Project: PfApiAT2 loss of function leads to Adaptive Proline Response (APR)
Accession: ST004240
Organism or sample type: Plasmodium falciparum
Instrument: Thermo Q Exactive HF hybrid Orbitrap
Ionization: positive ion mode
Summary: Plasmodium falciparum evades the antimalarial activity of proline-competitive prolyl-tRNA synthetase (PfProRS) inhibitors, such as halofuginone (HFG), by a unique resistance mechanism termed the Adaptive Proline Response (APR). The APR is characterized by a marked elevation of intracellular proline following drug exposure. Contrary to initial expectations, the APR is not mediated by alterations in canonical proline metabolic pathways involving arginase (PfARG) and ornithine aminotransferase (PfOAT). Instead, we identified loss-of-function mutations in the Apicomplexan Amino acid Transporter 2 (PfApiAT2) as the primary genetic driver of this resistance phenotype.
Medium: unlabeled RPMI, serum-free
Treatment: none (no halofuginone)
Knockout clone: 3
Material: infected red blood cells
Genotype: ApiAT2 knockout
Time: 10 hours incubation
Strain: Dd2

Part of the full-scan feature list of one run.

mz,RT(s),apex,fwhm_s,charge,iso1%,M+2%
349.292,283,4.3e5,6,-,-,-
200.237,283,4.1e5,6,-,-,-
188.221,283,3.1e5,7,-,-,-
86.096,284,7.0e5,8,-,-,-
128.143,284,5.3e5,6,-,-,-
74.024,284,5.8e5,2,-,-,-
186.512,284,4.3e5,13,-,-,-
168.065,284,3.0e6,2,-,-,-
88.039,284,2.2e6,2,-,-,-
187.219,284,1.9e6,6,-,-,-
185.934,285,4.8e5,12,-,-,-
206.190,285,2.8e5,12,-,-,-
348.289,285,1.7e6,6,-,-,-
312.362,285,2.8e5,6,-,-,-
262.180,286,3.2e5,3,-,-,-
316.320,286,3.3e6,6,-,-,-
74.024,286,1.3e6,2,-,-,-
244.263,286,1.0e6,6,1,18,-
230.247,286,5.0e5,5,-,-,-
336.316,286,5.0e5,1,-,-,-
134.039,286,3.7e5,2,-,-,-
104.107,286,3.4e5,5,-,-,-
317.324,287,7.7e5,5,-,-,-
71.081,287,3.2e5,7,-,-,-
290.295,287,2.7e5,3,-,-,-
286.337,287,2.1e6,8,-,-,-
144.982,287,1.1e6,27,1,12,-
214.079,287,3.0e5,10,-,-,-
228.268,288,1.2e6,8,1,16,-
239.148,288,7.6e5,10,-,-,-
144.174,288,3.0e5,6,-,-,-
139.123,288,2.9e5,7,-,-,-
102.128,288,3.5e6,7,-,-,-
135.048,288,3.0e6,6,1,17,-
74.024,288,2.5e6,2,-,-,-
199.032,288,2.4e6,5,-,-,-
131.045,288,2.3e6,3,-,-,-
124.087,288,1.7e6,4,-,-,-
298.310,288,1.5e6,8,-,-,-
200.201,288,9.9e5,10,1,14,-
83.060,288,8.1e5,12,1,5,-
340.046,288,7.3e5,8,-,-,-
446.053,288,5.5e5,15,-,-,-
100.112,288,5.2e5,10,-,-,-
336.052,288,4.7e5,9,-,-,-
218.211,288,4.7e5,6,-,-,-
110.020,288,4.1e5,5,-,-,-
164.143,288,4.0e5,5,-,-,-
144.138,288,3.9e5,10,-,-,-
178.159,288,3.8e5,10,-,-,-
122.081,288,3.6e5,8,-,-,-
274.274,288,2.9e5,5,-,-,-
72.081,288,2.8e5,7,-,-,-
381.253,288,2.8e5,3,-,-,-
367.237,289,4.0e5,2,-,-,-
222.108,289,3.1e5,6,-,-,-
131.045,289,1.9e6,3,1,7,-
246.042,289,3.5e5,6,-,-,-
255.027,289,2.8e5,6,-,-,-
141.102,289,2.7e5,3,-,-,-
164.056,289,1.1e6,7,1,10,-
146.980,290,5.9e5,10,-,-,-
136.112,290,2.9e5,4,-,-,-
139.123,290,2.8e5,8,-,-,-
102.128,290,3.1e6,6,-,-,-
122.060,291,3.6e5,6,-,-,-
134.040,291,3.4e5,4,-,-,-
218.117,291,3.0e5,5,1,19,-
299.313,291,2.9e5,8,-,-,-
214.100,291,2.7e5,3,-,-,-
137.039,292,3.5e5,2,-,-,-
302.070,292,2.9e5,7,-,-,-
158.096,292,2.0e6,3,1,13,-
122.097,292,1.0e6,3,-,-,-
198.097,292,5.1e5,8,-,-,-
137.040,292,6.5e5,2,-,-,-
138.042,293,1.5e6,2,-,-,-
102.128,293,3.0e6,5,1,8,-
119.035,293,3.5e5,3,-,-,-
110.035,293,3.0e5,5,-,-,-
300.325,294,3.1e5,9,-,-,-
230.140,295,2.1e6,12,-,-,-
138.042,295,1.9e6,5,1,5,-
124.087,295,1.6e6,6,-,-,-
122.097,295,1.4e6,4,1,7,-
175.071,295,1.1e6,8,-,-,-
165.113,295,1.0e6,8,-,-,-
146.154,295,7.3e5,9,-,-,-
189.087,295,3.4e5,6,-,-,-
180.086,296,3.2e5,8,-,-,-
746.568,296,3.1e5,2,1,48,-
441.239,296,2.7e5,2,-,-,-
628.537,296,2.5e6,3,-,-,-
284.331,296,2.1e6,1,1,20,-
339.289,296,2.1e6,3,1,22,4
589.518,296,1.5e6,3,1,41,-
788.542,296,1.5e6,3,1,43,-
797.530,296,1.4e6,3,1,49,-
777.561,296,9.1e5,3,-,-,-
337.273,296,7.6e5,3,1,27,-
799.545,296,6.0e5,3,-,-,-
313.273,296,6.0e5,3,1,25,-
742.537,296,5.9e5,3,1,47,29
718.536,296,4.8e5,3,1,57,-
147.076,296,4.6e5,5,-,-,-
786.527,296,4.5e5,3,-,-,-
720.551,296,3.8e5,2,1,35,-
690.504,296,3.8e5,4,1,50,-
258.279,296,3.5e5,2,-,-,-
288.289,296,3.5e5,1,-,-,-
745.500,296,3.3e5,2,-,-,-
692.520,296,3.1e5,4,-,-,-
341.304,296,3.1e5,3,1,19,-
740.521,296,3.0e5,2,1,38,-
653.549,297,2.3e6,3,-,-,-
771.514,297,1.3e6,3,-,-,-
750.534,297,7.9e5,3,1,28,18
795.514,297,7.1e5,3,1,52,-
769.499,297,5.4e5,3,1,56,-
762.526,297,4.3e5,3,-,-,-
587.503,297,3.6e5,2,1,42,-
493.292,297,3.5e5,3,-,-,-
621.487,297,3.2e5,3,-,-,-
475.281,297,3.2e5,3,-,-,-
655.507,297,3.7e5,3,1,48,34
613.517,297,3.2e5,2,1,43,-
173.021,297,2.8e5,2,-,-,-
766.557,297,2.8e6,3,1,46,13
775.546,297,2.6e6,3,1,44,-
623.502,297,1.9e6,3,1,45,-
764.542,297,1.4e6,3,1,40,-
747.516,297,9.7e5,2,1,43,-
793.499,297,3.5e5,3,1,44,-
573.487,297,2.9e6,3,1,41,-
790.558,297,2.7e6,3,1,43,-
597.487,297,2.3e6,3,1,41,-
749.531,297,2.0e6,3,-,-,-
794.588,297,1.9e6,3,1,40,14
651.533,297,1.8e6,3,1,50,-
591.534,297,1.6e6,3,1,45,12
773.530,297,1.5e6,3,1,44,-
549.488,297,1.4e6,3,1,46,9
629.548,297,1.2e6,3,1,41,15
563.503,297,1.0e6,3,1,43,10
654.553,297,1.0e6,3,1,33,-
772.518,297,5.8e5,3,-,-,-
778.562,297,5.5e5,3,1,36,-
629.490,297,4.3e5,3,1,44,43
649.517,297,4.3e5,3,1,48,-
669.179,298,2.4e6,2,1,39,36
652.152,298,7.7e5,2,1,33,36
98.512,299,7.9e5,3,-,-,-
214.085,299,4.7e5,15,-,-,-
182.103,300,8.8e5,3,1,9,-
143.154,300,4.1e5,23,-,-,-
167.154,300,4.0e5,15,-,-,-
614.180,300,1.8e6,7,1,35,-
171.185,300,4.2e5,22,-,-,-
721.229,300,3.6e5,9,1,44,-
139.123,300,2.8e5,17,1,13,-
102.128,301,3.9e6,4,-,-,-
725.241,301,5.1e5,6,1,56,34
77.467,301,3.0e5,5,-,-,-
711.200,301,1.3e6,7,1,45,39
695.214,301,4.4e5,6,1,43,-
269.088,302,2.9e5,9,1,16,-
449.148,303,6.2e5,3,1,25,-
466.175,303,5.7e5,3,1,21,-
674.134,303,3.0e5,9,1,46,-
75.100,303,9.5e5,2,-,-,-
102.128,304,3.6e6,2,-,-,-
108.081,304,1.1e6,5,-,-,-
102.128,304,3.3e6,1,-,-,-
75.100,305,8.0e5,1,-,-,-
182.985,306,1.7e6,8,-,-,-
124.087,306,1.6e6,5,-,-,-
284.331,307,2.0e6,1,1,17,-
130.159,307,1.2e6,6,1,10,-
239.106,307,3.7e5,1,-,-,-
288.289,307,3.1e5,2,-,-,-
116.071,307,2.7e5,4,-,-,-
268.104,307,8.7e5,5,1,12,-
182.985,308,2.5e6,15,1,5,17
141.958,308,2.1e6,10,1,4,9
124.087,308,1.6e6,2,-,-,-
172.956,308,1.2e6,5,1,4,34
98.512,308,1.2e6,3,-,-,-
159.969,308,7.9e5,8,1,4,14
110.020,308,5.7e5,2,-,-,-
227.175,308,4.2e5,6,-,-,-
213.983,308,3.1e5,5,-,-,-
223.988,308,2.9e5,23,-,-,-
104.107,308,1.3e6,3,-,-,-
131.930,308,7.7e5,5,-,-,-
144.982,308,6.7e5,6,-,-,-
113.964,308,4.7e5,5,-,-,-
123.081,308,3.4e5,24,-,-,-
124.087,309,1.6e6,1,-,-,-
102.128,310,2.6e6,7,-,-,-
124.087,310,1.7e6,1,-,-,-
586.300,311,3.6e5,3,1,31,-
651.144,312,3.1e5,20,-,-,-
124.087,312,1.9e6,2,-,-,-
108.081,313,1.2e6,22,-,-,-
305.156,313,3.0e5,8,1,15,-
284.331,313,1.9e6,1,1,20,-
104.107,313,9.0e5,3,-,-,-
288.289,313,3.9e5,2,1,19,-
124.087,314,2.0e6,3,-,-,-
137.046,314,1.2e6,2,-,-,-
215.102,314,3.7e5,12,1,13,-
300.201,315,6.3e5,9,1,16,-
98.512,315,5.0e5,1,-,-,-
283.175,316,6.5e5,9,-,-,-
102.128,317,2.1e6,2,-,-,-
284.331,317,1.1e6,1,1,20,-
505.389,317,3.4e5,4,2,60,-
230.140,318,1.9e6,25,1,13,-
165.113,318,9.2e5,24,-,-,-
118.065,318,7.7e5,4,-,-,-
124.087,318,2.5e6,3,-,-,-
75.100,318,6.5e5,7,-,-,-
124.087,319,2.4e6,1,1,7,-
102.128,319,1.9e6,7,-,-,-
104.107,319,1.2e6,1,-,-,-
98.512,319,7.2e5,2,-,-,-
125.071,319,2.7e5,22,-,-,-
152.056,321,1.6e6,3,-,-,-
478.300,321,5.1e5,3,-,-,-
514.322,322,9.0e5,3,1,23,-
163.133,322,1.3e6,3,-,-,-
513.318,323,3.4e6,3,-,-,-
124.087,323,2.5e6,3,-,-,-
341.304,323,2.4e6,3,1,22,-
493.292,323,2.3e6,2,1,27,-
477.297,323,2.1e6,3,-,-,-
511.303,323,2.1e6,2,1,24,-
284.098,323,1.6e6,6,1,9,-
339.289,323,1.3e6,2,1,20,-
475.281,323,1.3e6,2,1,25,-
535.300,323,9.3e5,3,1,24,-
118.065,323,8.3e5,11,-,-,-
533.285,323,5.3e5,2,1,28,-
306.080,323,4.5e5,4,1,11,-
343.146,323,4.4e5,4,1,11,-
550.628,323,4.1e5,3,1,44,9
296.045,323,2.8e5,8,-,-,-
214.085,324,5.1e5,13,-,-,-
485.287,325,9.7e5,3,1,24,5
313.273,325,8.1e5,3,1,22,-
449.266,325,7.2e5,3,1,30,5
467.276,325,1.4e6,3,1,25,4
98.512,326,5.7e5,1,-,-,-
527.402,326,2.9e5,4,2,68,-
774.541,326,2.3e6,3,1,52,-
83.392,326,2.9e5,2,-,-,-
83.616,327,6.9e5,4,-,-,-
83.728,327,3.0e5,3,-,-,-
83.615,327,2.9e5,4,-,-,-
484.282,327,2.7e5,4,-,-,-
102.128,327,6.3e5,1,-,-,-
748.525,328,2.9e6,3,1,47,-
755.571,328,4.8e5,8,-,-,-
788.520,328,4.4e5,5,1,49,-
738.541,328,4.4e5,3,1,51,-
790.536,329,1.3e6,4,1,53,-
85.393,329,3.5e5,3,-,-,-
85.169,329,3.3e5,5,-,-,-
792.552,330,3.6e6,4,1,48,-
722.510,330,5.0e5,3,1,32,-
214.081,331,3.4e5,50,-,-,-
728.557,331,6.6e5,3,1,47,-
85.393,331,5.3e5,3,-,-,-
754.535,331,6.9e5,3,1,42,-
85.170,331,6.2e5,4,-,-,-
780.551,331,4.4e5,3,1,49,-
762.504,331,3.5e5,4,1,47,-
730.572,331,3.1e5,3,1,37,-
153.053,332,3.4e5,6,-,-,-
211.105,332,5.3e5,7,-,-,-
82.279,332,7.7e5,3,-,-,-
752.520,332,5.3e5,4,1,48,-
770.563,333,2.2e6,5,1,40,13
174.038,333,8.1e5,7,-,-,-
726.538,333,7.7e5,7,1,47,-
82.055,333,4.6e5,3,-,-,-
599.503,333,3.3e5,4,1,43,-
82.278,333,3.0e5,4,-,-,-
702.542,334,8.1e5,3,1,43,-
82.727,334,7.4e5,3,-,-,-
82.503,334,6.1e5,3,-,-,-
700.526,334,4.4e5,3,1,39,-
603.534,334,3.9e5,3,1,53,-
82.838,334,3.1e5,3,-,-,-
601.518,334,3.0e5,2,1,39,-
82.726,334,2.9e5,3,-,-,-
79.612,335,3.2e5,1,-,-,-
732.552,335,1.1e6,4,-,-,-
730.537,335,8.6e5,4,1,44,-
79.836,336,1.2e6,1,-,-,-
79.612,336,7.4e5,2,-,-,-
118.065,336,6.5e5,6,-,-,-
733.556,336,4.9e5,4,1,27,-
205.068,336,1.4e6,9,1,7,-
577.519,336,1.1e6,3,1,38,10
360.362,336,8.6e5,6,1,27,-
242.284,336,6.6e5,4,-,-,-
79.948,336,5.7e5,3,-,-,-
728.520,336,4.5e5,4,1,46,-
83.576,336,2.7e5,3,-,-,-
79.724,336,3.9e5,3,-,-,-
79.611,336,3.5e5,3,-,-,-
136.061,337,2.9e6,3,-,-,-
79.835,337,4.8e5,4,-,-,-
79.388,337,4.2e5,2,-,-,-
704.521,337,1.6e6,4,1,48,10
575.503,337,5.5e5,3,-,-,-
712.489,337,3.5e5,6,1,56,-
83.576,337,2.7e5,2,-,-,-
136.061,337,3.5e6,3,1,8,-
702.505,338,7.4e5,3,1,40,-
344.227,338,4.5e5,5,1,17,-
183.086,338,3.7e5,9,-,-,-
102.128,339,6.3e5,5,-,-,-
688.489,339,1.6e6,3,1,44,-
700.490,339,3.9e5,3,1,46,-
339.288,339,9.3e5,3,1,21,-
686.474,339,1.0e6,3,1,45,-
732.515,340,4.3e5,3,-,-,-
182.985,340,1.6e6,2,1,5,10
141.958,340,1.4e6,2,-,-,-
159.969,340,5.4e5,2,-,-,-
98.512,340,5.3e5,2,-,-,-
172.956,340,5.1e5,2,-,-,-
662.475,340,4.2e5,3,1,43,-
131.930,340,3.8e5,2,-,-,-
627.533,340,2.7e5,5,1,55,-
124.087,340,1.9e6,4,-,-,-
730.500,340,4.5e5,3,1,35,-
746.495,340,2.7e5,3,-,-,-
798.526,341,3.6e5,5,1,57,-
754.535,341,3.4e5,3,1,54,-
788.542,342,3.7e6,5,-,-,-
616.177,342,2.1e6,10,1,38,8
786.526,342,1.9e6,5,1,49,-
328.320,342,1.4e6,5,1,21,-
784.510,342,1.2e6,5,1,36,-
348.289,342,1.1e6,9,1,23,-
118.065,342,8.6e5,7,-,-,-
108.081,342,7.2e5,12,-,-,-
760.582,342,5.8e5,3,-,-,-
330.300,342,5.7e5,6,1,28,-
256.299,342,5.5e5,10,1,22,-
362.341,342,4.8e5,3,1,24,-
384.114,342,4.5e5,6,-,-,-
782.495,342,4.3e5,3,1,41,-
164.092,342,4.0e5,9,-,-,-
678.175,342,3.5e5,7,-,-,-
326.305,342,3.2e5,5,-,-,-
796.510,342,2.7e5,5,-,-,-
186.208,342,4.8e5,7,-,-,-
789.545,343,1.7e6,6,-,-,-
758.566,343,4.5e5,3,-,-,-
756.550,343,2.9e5,3,-,-,-
603.534,343,3.1e5,6,1,48,-
186.228,343,1.2e6,6,-,-,-
583.324,344,5.5e5,3,1,26,-
571.428,344,4.0e5,4,2,57,-
732.552,344,2.1e6,3,1,43,-
790.555,344,1.0e6,6,1,38,-
83.576,344,5.8e5,4,-,-,-
314.341,344,4.1e5,6,-,-,-
86.095,344,3.4e5,4,-,-,-
314.305,344,1.1e6,6,1,25,-
760.510,344,5.3e5,5,-,-,-
762.526,345,7.9e5,5,1,41,20
187.218,345,8.3e5,3,1,16,-
730.536,345,5.1e5,3,1,56,-
407.412,345,2.1e6,5,1,27,33
187.219,345,7.8e5,4,1,17,-
350.305,346,5.3e5,11,-,-,-
302.296,346,3.4e5,5,-,-,-
278.284,346,2.7e5,4,-,-,-
124.087,347,2.2e6,7,-,-,-
615.178,347,2.9e6,5,-,-,-
286.310,347,7.2e5,5,1,19,-
428.373,347,3.9e5,5,-,-,-
372.346,347,3.3e5,4,1,27,-
284.345,347,3.0e5,9,-,-,-
334.283,347,2.8e5,3,-,-,-
555.292,347,3.3e5,3,-,-,-
270.315,348,1.9e6,6,1,21,-
229.272,348,3.4e5,5,-,-,-
146.081,348,2.7e5,4,-,-,-
416.373,348,2.7e5,5,-,-,-
102.128,348,9.9e5,11,-,-,-
182.985,348,9.9e5,6,-,-,-
228.268,349,2.1e6,6,-,-,-
244.263,349,7.2e5,10,1,15,-
264.268,349,3.3e5,5,-,-,-
